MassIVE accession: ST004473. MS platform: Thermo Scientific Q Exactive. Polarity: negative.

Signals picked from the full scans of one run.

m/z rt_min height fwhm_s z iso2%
195.811 7.79 2.0e5 2 - -
201.113 7.80 1.1e6 18 1 -
106.041 7.80 3.6e5 1 - -
175.061 7.80 1.9e5 26 - -
140.963 7.81 2.9e5 2 - -
140.964 7.84 2.6e5 7 - -
174.992 7.84 7.0e5 30 - -
144.030 7.84 2.1e5 19 - -
231.124 7.86 4.3e5 12 1 -
243.124 7.89 2.7e5 9 - -
217.108 7.90 8.4e5 8 1 -
338.048 7.90 3.2e5 6 1 -
241.072 7.90 2.1e5 11 - -
173.082 7.90 6.4e5 11 - -
146.046 7.90 5.5e5 7 - -
106.041 7.90 5.0e5 1 - -
111.009 7.90 3.5e5 10 - -
259.119 7.90 3.2e5 9 - -
221.046 7.90 3.1e5 7 - -
187.061 7.90 3.0e5 9 - -
197.009 7.90 2.6e5 7 - -
199.098 7.90 2.6e5 9 - -
207.030 7.90 2.2e5 6 - -
287.114 7.90 2.2e5 6 - -
165.019 7.91 1.5e6 7 1 -
203.056 7.91 1.3e6 7 1 -
201.041 7.91 1.1e6 7 1 -
187.098 7.91 1.1e6 8 - -
360.072 7.91 9.0e5 7 1 -
99.045 7.91 7.1e5 8 1 -
213.041 7.91 5.1e5 6 1 -
201.077 7.91 4.9e5 7 - -
215.093 7.91 4.8e5 8 - -
153.019 7.91 3.5e5 7 - -
259.082 7.91 3.2e5 8 1 -
213.077 7.91 3.2e5 7 - -
243.087 7.91 3.0e5 10 - -
245.103 7.91 2.8e5 8 - -
197.082 7.91 2.7e5 8 - -
217.035 7.91 2.6e5 8 - -
